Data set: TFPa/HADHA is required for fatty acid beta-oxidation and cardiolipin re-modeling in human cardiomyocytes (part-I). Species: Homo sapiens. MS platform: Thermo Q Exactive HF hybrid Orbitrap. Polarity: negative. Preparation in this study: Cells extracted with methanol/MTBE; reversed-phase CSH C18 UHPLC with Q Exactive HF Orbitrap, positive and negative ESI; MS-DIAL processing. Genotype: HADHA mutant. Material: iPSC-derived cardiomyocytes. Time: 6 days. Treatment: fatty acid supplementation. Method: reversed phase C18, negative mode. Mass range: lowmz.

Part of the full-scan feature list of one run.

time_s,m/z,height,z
399,882.6608,1.3e5,-
399,680.6201,1.1e5,-
399,716.5976,4.1e5,-
399,743.6161,2.3e5,1
399,212.9270,2.1e5,-
399,211.2257,1.3e5,-
399,208.3536,1.3e5,-
400,717.6011,3.1e5,1
400,139.0059,3.3e5,-
400,690.5817,2.4e5,1
400,841.6083,1.3e5,-
400,814.5883,1.2e5,-
400,508.3498,1.2e5,-
401,116.9273,8.5e5,-
401,212.1344,4.7e5,-
401,822.6039,1.9e5,-
401,900.6718,1.4e5,-
401,215.8962,1.4e5,-
401,212.0557,2.4e5,-
402,603.4770,1.7e5,-
402,613.5058,2.7e5,1
402,133.0508,1.2e5,-
403,627.5211,1.1e6,1
403,116.9713,1.7e5,-
403,577.5677,2.4e5,1
404,116.9273,1.0e6,-
404,243.9531,1.6e5,-
404,746.5724,1.5e5,-
404,121.0283,1.4e5,-
404,806.6085,1.9e5,-
404,282.2521,1.2e5,-
405,106.0398,4.9e5,-
405,119.9458,2.7e5,-
405,116.9197,2.4e5,-
405,840.5758,1.4e5,-
405,577.4150,1.3e5,1
405,297.2436,1.2e5,-
405,276.9916,1.1e5,-
405,146.9649,1.0e6,-
405,101.9325,8.1e5,-
405,679.5082,6.5e5,1
405,629.4924,5.8e5,1
405,132.0556,3.3e5,-
405,102.9307,2.6e5,-
405,706.5270,1.9e5,1
405,854.5902,1.6e5,1
405,434.3385,1.4e5,-
405,420.3229,1.3e5,-
405,111.0188,1.2e5,-
406,272.0962,2.0e5,-
406,303.2330,1.3e5,-
406,563.3994,1.2e5,-
406,212.9257,2.0e5,-
406,211.2284,1.9e5,-
407,171.0665,1.4e5,-
407,596.5631,5.0e5,1
407,118.0399,4.4e5,-
407,139.0059,4.1e5,-
407,134.8935,2.9e5,-
407,873.7076,2.3e5,1
407,379.2685,1.5e5,-
407,715.5525,1.1e5,-
408,862.5957,5.3e5,1
408,610.5794,3.4e5,1
408,157.0510,2.2e5,-
408,865.5703,2.1e5,-
408,729.5690,1.5e5,-
408,493.3600,1.5e5,-
408,681.5578,1.2e5,-
408,844.6446,4.5e5,-
408,798.6029,3.4e5,-
408,121.0395,2.0e5,-
408,968.6526,1.1e5,-
408,848.5805,3.2e5,1
409,871.6600,2.0e5,1
409,665.5374,9.3e5,1
409,845.6474,4.1e5,1
409,854.6741,1.7e5,1
409,226.0903,1.4e5,1
409,134.0712,1.2e5,-
409,417.3224,1.1e5,-
410,664.5892,4.1e5,1
410,868.6898,3.9e5,1
410,799.6071,2.3e5,-
410,838.5514,2.3e5,1
410,752.5514,8.7e5,1
410,818.6300,3.8e5,1
410,379.2686,1.5e5,-
411,678.6056,4.8e5,1
411,842.6739,4.2e5,1
411,654.5614,3.1e5,-
411,778.5669,2.1e5,1
411,592.5679,2.0e5,1
411,828.6586,2.0e5,1
412,622.5786,4.5e5,1
412,212.9271,1.8e5,-
412,212.1263,1.2e5,-
413,212.0206,6.4e5,1
413,636.5947,4.4e5,1
413,612.5502,1.8e5,1
413,395.2657,1.5e5,-
413,117.9275,1.4e5,-
414,212.1001,1.2e5,-
414,212.0522,1.2e5,-
414,116.9273,1.0e6,-
414,212.1306,8.0e5,1
414,329.1913,1.7e5,-
414,379.2795,1.3e5,-
415,782.6079,8.8e5,1
415,804.5829,8.4e5,1
415,527.4474,4.1e5,1
415,859.6931,3.6e5,1
415,845.6784,2.4e5,1
415,644.5992,2.0e5,1
415,311.1689,1.4e5,-
415,840.5728,1.2e5,-
415,799.6068,1.8e5,-
415,481.3310,1.4e5,1
416,678.6049,4.4e5,1
416,654.5601,4.3e5,-
416,664.5897,2.8e5,-
416,778.5666,2.0e5,1
417,220.0197,2.1e5,-
417,158.9381,1.8e5,-
418,212.1331,6.7e5,-
419,121.9429,1.4e5,-
420,146.9649,1.1e6,-
420,243.9531,2.7e5,-
420,394.2631,6.9e5,-
420,368.2473,3.8e5,-
420,469.2660,1.6e5,-
420,379.2690,1.5e5,-
420,508.3497,1.5e5,-
420,370.2438,1.3e5,-
421,143.9903,1.4e5,-
421,212.0967,1.7e5,-
422,212.0555,2.4e5,-
423,212.1332,6.6e5,-
423,313.0785,2.9e5,-
423,107.0238,1.9e5,-
423,749.5726,4.1e5,-
423,239.0593,2.9e5,-
423,165.0400,2.6e5,-
423,211.2286,2.1e5,-
423,208.3532,1.4e5,-
423,215.8966,1.4e5,-
423,223.0278,1.3e5,-
424,162.9011,2.6e5,-
424,188.9710,1.7e5,-
424,677.6001,1.7e5,-
424,692.5560,1.6e5,-
424,159.4014,1.4e5,-
424,162.9054,1.4e5,-
424,687.5572,1.3e5,-
424,163.1521,1.3e5,-
424,212.1308,7.8e5,-
424,705.5698,4.7e5,1
424,159.3972,2.6e5,-
424,676.5989,2.1e5,-
424,691.5528,2.0e5,-
424,212.9264,2.0e5,-
424,156.0557,1.5e5,-
425,758.5993,2.8e5,-
425,730.5769,2.1e5,-
425,750.5760,2.0e5,-
425,159.6483,1.2e5,-
425,709.5202,3.0e5,-
425,593.5903,2.4e5,-
426,212.0152,6.0e5,-
426,814.5523,1.4e5,1
426,194.9880,1.2e5,-
426,139.0058,2.5e5,-
426,838.5954,2.4e5,1
426,130.0399,4.1e5,-
426,724.6474,4.1e5,1
426,109.0395,3.6e5,-
426,710.6314,2.4e5,1
426,122.0348,2.1e5,-
426,276.9916,1.8e5,-
426,145.0508,1.7e5,-
426,144.0192,1.4e5,-
426,291.0075,1.3e5,-
426,279.2329,1.2e5,-
427,212.0199,6.3e5,-
427,507.3748,1.2e5,-
427,700.6024,4.9e5,1
427,119.0239,2.6e5,-
427,731.5828,2.2e5,1
427,134.8935,1.4e5,-
427,304.2473,1.2e5,-
427,832.6232,1.1e5,-
428,116.9273,1.1e6,-
428,727.6219,4.0e5,1
428,116.9712,2.4e5,-
428,824.6122,2.3e5,-
428,717.5683,1.6e5,-
428,209.0040,1.1e5,-
428,121.9428,1.1e5,-
428,117.9274,1.5e5,-
429,212.0523,1.5e5,-
429,212.1286,6.1e5,-
430,146.9649,9.6e5,-
430,119.9458,3.2e5,-
430,243.9531,2.4e5,-
430,885.7073,1.4e5,1
431,899.7238,2.7e5,1
431,121.0283,1.1e5,-
431,226.0903,1.3e5,-
432,783.6114,2.3e5,1
434,331.2675,3.5e5,1
434,245.0679,1.4e5,-
434,717.5695,1.2e5,1
434,420.3228,1.2e5,-
434,782.6080,4.6e5,-
434,849.6638,4.5e5,1
434,941.6951,3.7e5,1
434,139.0059,3.1e5,-
434,302.0885,2.8e5,-
434,955.7109,2.5e5,1
434,799.6712,2.0e5,1
434,687.5573,1.5e5,1
434,178.0613,1.5e5,-
434,931.6671,1.2e5,1
434,416.2840,1.2e5,-
434,673.5414,1.1e5,-
435,691.5530,1.0e6,1
435,449.3126,8.0e5,1
435,293.1759,4.9e5,1
435,507.3751,1.4e5,1
435,497.4577,1.4e5,-
435,927.6807,1.3e5,1
435,345.1373,1.3e5,-
435,731.5850,1.3e5,-
435,681.5250,2.8e5,1
435,876.6792,2.3e5,1
435,577.4149,1.2e5,-
435,383.1744,1.1e5,-
435,211.2265,1.7e5,-
435,272.0962,1.7e5,-
436,212.0556,2.1e5,-
436,148.0506,1.6e5,-
436,493.3602,1.1e5,-
437,298.1300,1.6e5,-
437,136.0505,1.4e5,-
438,212.0966,1.5e5,-
438,212.0166,7.7e5,-
439,243.9531,2.9e5,-
439,808.6240,2.8e5,1
439,718.6131,1.3e5,-
440,212.0557,2.6e5,-
440,212.0967,1.4e5,-
442,101.9325,7.8e5,-
442,655.5528,5.4e5,1
442,116.9712,2.3e5,-
442,641.5376,1.9e5,1
442,208.3532,1.4e5,-
442,631.5077,1.2e5,-
443,212.1284,5.8e5,-
443,220.0196,2.2e5,-
443,215.8966,1.5e5,-
443,146.0349,1.2e5,-
444,682.5699,5.0e5,-
444,665.6214,1.8e5,-
444,143.9903,1.5e5,-
444,668.5941,1.4e5,-
444,765.5830,1.3e5,-
444,160.9786,1.1e5,-
444,368.2473,3.1e5,-
444,481.3308,1.9e5,-
444,370.2441,1.4e5,-
444,215.9000,1.3e5,-
444,395.2657,1.2e5,-
445,657.5241,2.1e5,1
445,651.6055,1.7e5,1
445,143.1066,1.2e5,-
445,101.9325,9.2e5,-
445,667.5530,4.7e5,1
445,641.5769,1.1e5,1
446,135.0348,1.6e5,-
446,577.4152,1.4e5,-
447,112.9844,5.5e5,-
447,212.0934,2.4e5,-
447,212.0523,1.9e5,-
447,492.3623,6.4e5,-
447,139.0059,3.5e5,-
447,870.7054,3.3e5,1
447,707.5848,2.6e5,1
447,804.6046,2.1e5,1
447,731.6317,2.1e5,1
447,434.3384,1.9e5,-
447,800.6198,1.8e5,-
447,624.5946,1.8e5,-
447,176.6591,1.7e5,-
447,856.6895,1.6e5,-
447,764.5505,1.6e5,1
447,173.1552,1.4e5,-
447,638.6107,1.3e5,-
447,359.1536,1.3e5,-
447,417.3222,1.2e5,-
447,105.0446,1.2e5,-
447,170.6482,1.1e5,-
448,212.0183,7.6e5,-
448,212.1000,1.7e5,-
448,212.9272,1.7e5,-
448,211.2272,1.6e5,-
448,420.3229,1.5e5,-
448,305.0232,1.3e5,-
448,284.9907,1.3e5,-
448,212.9240,1.3e5,-
449,212.1341,5.3e5,-
449,115.0752,1.2e5,-
450,658.5740,7.8e5,1
450,620.5989,3.0e5,-
450,239.0593,2.9e5,-
450,165.0400,2.5e5,-
450,313.0785,2.2e5,-
450,846.6606,1.7e5,1
450,493.3592,1.2e5,-
450,212.0216,4.4e5,-
451,223.0197,1.7e5,-
451,780.5828,1.0e6,1
451,621.6030,1.3e5,-
452,690.6415,3.7e5,1
452,676.6255,3.3e5,1
452,102.9307,2.6e5,-
452,116.9712,3.1e5,-
452,116.9273,1.1e6,-
452,664.6257,4.8e5,1
452,650.6098,3.8e5,1
452,640.5815,2.1e5,1
452,705.5537,1.2e5,-
452,764.5870,1.2e5,-
453,112.9844,6.0e5,-
453,212.0159,7.2e5,-
455,158.9381,2.6e5,-
455,116.9333,1.4e5,-
455,131.0351,1.1e5,-
456,116.9273,1.1e6,-
456,465.4677,7.0e5,1
456,276.9917,2.1e5,-
456,118.9683,1.2e5,-
457,112.9844,5.9e5,-
457,212.0524,1.2e5,-
458,212.0212,5.4e5,1
459,358.9950,1.3e5,-
459,212.0479,1.1e5,-
459,119.9458,5.0e5,-
459,243.9530,3.6e5,-
459,116.9713,3.4e5,-
459,215.8989,1.4e5,-
461,116.9197,2.7e5,-
461,784.6238,2.5e5,1
461,394.2631,7.0e5,-
461,368.2473,4.1e5,-
461,139.0059,3.6e5,-
461,379.2691,1.9e5,-
461,481.3309,1.8e5,-
461,508.3498,1.8e5,-
461,711.6272,1.1e5,-
462,212.1306,8.2e5,1
462,708.6517,1.6e5,1
462,212.0967,1.2e5,-
462,810.6398,1.1e5,1
463,112.9844,6.1e5,-
463,694.6363,1.4e5,-
463,719.5845,1.3e5,-
463,171.0666,1.3e5,-
464,733.6004,2.1e5,1
464,655.5923,1.8e5,1
464,434.3385,1.7e5,-
464,779.5985,1.6e5,1
464,493.3604,1.4e5,-
464,819.6409,1.4e5,-
464,101.9325,9.1e5,-
464,665.6212,7.6e5,1
464,679.6366,7.4e5,1
464,139.0059,3.7e5,-
464,682.6111,1.8e5,1
464,605.4466,1.4e5,-
464,174.9539,1.4e5,-
464,405.3041,1.3e5,-
465,507.3755,1.8e5,-
465,208.3510,1.4e5,-
465,345.1377,1.2e5,-
466,212.0556,2.8e5,-
466,220.0197,2.3e5,-
466,212.9265,1.9e5,-
466,211.2286,1.9e5,-
467,114.9351,2.5e5,-
467,129.9746,1.3e5,-
467,122.0348,1.8e5,-
468,291.0075,1.7e5,-
468,702.6184,1.1e5,-
468,209.0040,1.8e5,-
468,117.9275,1.6e5,-
468,344.9792,1.3e5,-
468,694.6363,2.6e5,1
468,697.6108,2.0e5,1
468,795.5987,1.4e5,1
469,680.6206,1.6e5,1
